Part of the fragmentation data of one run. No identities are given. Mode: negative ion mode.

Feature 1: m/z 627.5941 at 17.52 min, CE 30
m/e,rel_int
534.4431,1.000
563.3334,0.896
531.2944,0.860
91.0208,0.827
436.2520,0.820
523.2261,0.793
50.9911,0.792
111.8908,0.769
97.1162,0.706
53.0712,0.642

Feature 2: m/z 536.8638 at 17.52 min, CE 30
m/e,rel_int
59.0128,1.000
507.5141,0.615
76.0188,0.140
183.9511,0.132

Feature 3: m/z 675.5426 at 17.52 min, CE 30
m/e,rel_int
150.9879,1.000
389.7056,0.979
606.4365,0.959
339.9459,0.957
463.5563,0.929
396.0599,0.893
300.8542,0.841
128.0094,0.839
128.8754,0.836
216.0140,0.823
357.7814,0.822
54.9518,0.819
424.0829,0.816
96.1069,0.810
115.9197,0.803

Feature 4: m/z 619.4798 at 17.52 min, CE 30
m/e,rel_int
211.1426,1.000
150.9879,0.431
211.1304,0.235
551.5395,0.172
313.1303,0.115
411.0649,0.113
265.0024,0.112
189.2038,0.108
224.8849,0.100

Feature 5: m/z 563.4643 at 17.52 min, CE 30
m/e,rel_int
495.4781,1.000
59.0127,0.720
380.4095,0.658
159.7993,0.605
354.3764,0.605
65.9127,0.563
51.9425,0.510

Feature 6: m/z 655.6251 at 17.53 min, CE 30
m/e,rel_int
91.0206,1.000
182.8160,0.775
310.0693,0.746
195.1716,0.733

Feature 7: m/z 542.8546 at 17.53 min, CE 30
m/e,rel_int
93.0166,1.000
71.9238,0.901
130.1669,0.883
246.8049,0.871
56.0247,0.866
87.9655,0.834
395.7032,0.831
143.0458,0.763
95.9049,0.756

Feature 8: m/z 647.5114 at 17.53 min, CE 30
m/e,rel_int
150.9880,1.000
536.1855,0.320
420.9139,0.305
303.9122,0.305
509.2541,0.296
59.0127,0.291
66.9715,0.275
385.4420,0.266
534.2437,0.259
321.9546,0.250
92.9262,0.248
125.0087,0.237

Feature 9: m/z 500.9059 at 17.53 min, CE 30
m/e,rel_int
210.8160,1.000
210.8034,0.378
93.0167,0.140
420.3325,0.134
93.0005,0.122
138.0253,0.121
73.9115,0.113
330.0878,0.105
92.0146,0.100
156.8975,0.099
79.9647,0.093

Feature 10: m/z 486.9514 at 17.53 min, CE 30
m/e,rel_int
88.0842,1.000
53.0322,0.996
406.8666,0.930
142.8523,0.902
148.1517,0.892

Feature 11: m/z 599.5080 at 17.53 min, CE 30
m/e,rel_int
402.0068,1.000
554.3527,0.941
309.7067,0.937
329.0698,0.926
110.8817,0.841
494.4781,0.799
342.0309,0.740

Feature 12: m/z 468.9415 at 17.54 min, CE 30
m/e,rel_int
59.0127,1.000
438.4384,0.945
422.4452,0.838
453.3779,0.826
87.0392,0.738
91.0209,0.726
215.1115,0.710
132.8784,0.696
148.0667,0.660
82.0005,0.632
76.0669,0.596

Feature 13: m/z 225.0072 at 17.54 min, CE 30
m/e,rel_int
225.0073,1.000
208.9758,0.179
68.9947,0.032
61.9891,0.032
137.0999,0.031
124.0145,0.024
50.0482,0.021

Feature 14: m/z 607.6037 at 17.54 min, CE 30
m/e,rel_int
59.0127,1.000
607.6052,0.994
577.5891,0.418
350.7102,0.241
400.0169,0.237
534.1172,0.234
78.9892,0.221
401.7809,0.211
198.7860,0.200
165.1254,0.199
145.0105,0.197
283.7940,0.186

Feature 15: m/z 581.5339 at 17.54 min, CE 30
m/e,rel_int
91.0209,1.000
565.5018,0.979
581.5381,0.370
59.0128,0.278
75.0077,0.143
264.3138,0.138
445.1638,0.137
370.4075,0.123
268.9120,0.121
156.0369,0.118
213.1787,0.118
410.0574,0.114
280.2748,0.112
99.0073,0.108
382.7909,0.107

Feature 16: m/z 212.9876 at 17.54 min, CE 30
m/e,rel_int
128.0092,1.000
168.9887,0.278
118.9232,0.130
112.9845,0.094
152.9853,0.045
166.9932,0.042
61.9873,0.039
93.0337,0.034
151.1124,0.034
60.9563,0.030
72.0751,0.029
85.0031,0.028
68.9443,0.027
63.0588,0.026

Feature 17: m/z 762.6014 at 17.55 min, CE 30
m/e,rel_int
61.9872,1.000
210.8981,0.399
219.0911,0.035
148.8138,0.034
626.9517,0.034
390.9599,0.033

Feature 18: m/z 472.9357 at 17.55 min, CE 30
m/e,rel_int
210.9430,1.000
210.9306,0.471
91.0208,0.133
175.1482,0.118
304.3640,0.116
260.0650,0.105
147.1205,0.103

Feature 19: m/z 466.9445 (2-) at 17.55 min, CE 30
m/e,rel_int
423.4210,1.000
437.4366,0.829
210.9334,0.359
214.5876,0.336
214.5993,0.266
87.0440,0.168
421.4411,0.164
302.6043,0.146
210.9114,0.144
369.2092,0.137
595.2236,0.128
731.1116,0.121
427.0650,0.121
514.3218,0.119
663.7278,0.119
145.4766,0.118
885.4991,0.118
618.6573,0.117
124.0432,0.117
110.2937,0.116
254.0891,0.114
150.6141,0.114

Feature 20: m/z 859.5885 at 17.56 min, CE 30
m/e,rel_int
115.9197,1.000
158.9747,0.850
210.8960,0.834
100.9326,0.746
168.0422,0.588
799.6715,0.344
78.9580,0.159
210.9073,0.134
246.7345,0.073
377.9212,0.073
717.6198,0.072
709.2713,0.069
189.1955,0.064
66.0003,0.062

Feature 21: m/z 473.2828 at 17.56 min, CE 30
m/e,rel_int
473.2827,1.000
468.4966,0.036
320.3155,0.035
407.9251,0.032
194.1042,0.031
122.0853,0.028

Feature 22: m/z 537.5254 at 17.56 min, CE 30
m/e,rel_int
59.0127,1.000
537.5253,0.594
507.5148,0.469
493.5000,0.056
483.7695,0.039
257.2395,0.038
417.7731,0.038
91.0210,0.034
63.9601,0.034
436.1334,0.031
382.0878,0.030
60.9688,0.028

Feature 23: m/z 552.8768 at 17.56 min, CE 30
m/e,rel_int
59.0128,1.000
91.0209,0.475
522.5343,0.337
537.4719,0.327
99.0072,0.184
199.2538,0.178
342.9949,0.176
469.2326,0.171
436.2367,0.167
355.3204,0.163
259.1760,0.160
426.6685,0.154
381.0558,0.150
325.0224,0.146
180.8569,0.140
468.8935,0.134
113.0005,0.126

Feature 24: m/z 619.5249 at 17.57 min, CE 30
m/e,rel_int
150.9878,1.000
210.2628,0.925
210.2577,0.893
551.5397,0.424
194.1752,0.241
168.9986,0.226
306.6684,0.208
306.1698,0.196
357.7890,0.192
146.9394,0.182
57.9367,0.173
210.2438,0.172
186.8893,0.169
210.2387,0.163
55.9642,0.157

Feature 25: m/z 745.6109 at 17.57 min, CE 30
m/e,rel_int
699.6082,1.000
118.0044,0.842
727.3472,0.815
217.8957,0.735
131.9021,0.668
54.9070,0.599

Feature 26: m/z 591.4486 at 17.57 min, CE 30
m/e,rel_int
523.5079,1.000
59.0128,0.641
493.4974,0.516
61.9872,0.472
545.4444,0.468
464.1790,0.422
251.1657,0.415
398.3435,0.401
237.2083,0.395
201.8742,0.391
211.0635,0.384
152.9358,0.380
531.6481,0.371
448.5223,0.368
72.0071,0.356
294.2825,0.346
393.3022,0.332
275.7164,0.329

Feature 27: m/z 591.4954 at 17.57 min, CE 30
m/e,rel_int
523.5090,1.000
59.0127,0.437
273.1723,0.370
273.0019,0.295
247.0951,0.289
199.7651,0.283
135.8215,0.282
240.2990,0.267

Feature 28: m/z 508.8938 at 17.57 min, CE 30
m/e,rel_int
59.0127,1.000
479.4840,0.447
380.0836,0.073
100.1246,0.073
205.0998,0.070
345.9175,0.066
236.8494,0.061
51.0449,0.058

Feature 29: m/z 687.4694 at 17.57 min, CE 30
m/e,rel_int
112.9848,1.000
115.9196,0.568
100.9325,0.454
377.9924,0.440
263.0681,0.428
122.9676,0.427
495.8152,0.419
270.1806,0.404
442.3517,0.396
51.9959,0.390
327.8460,0.386
210.0133,0.385
345.0389,0.371

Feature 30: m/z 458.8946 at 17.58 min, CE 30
m/e,rel_int
344.8756,1.000
122.9123,0.790
322.3313,0.771
279.9885,0.770
270.7228,0.766
269.2297,0.744

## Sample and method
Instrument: Thermo Q Exactive HF-X Orbitrap
Method: reversed phase C30, polarity switching
Run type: pooled QC
Run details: sec fraction: QC Pool; material: Blood (plasma); sample source: Plasma VLDL Fraction; chromatography: Reversed phase; Thermo Accucore C30 (150 x 2.1 mm, 2.6 µm)
Title: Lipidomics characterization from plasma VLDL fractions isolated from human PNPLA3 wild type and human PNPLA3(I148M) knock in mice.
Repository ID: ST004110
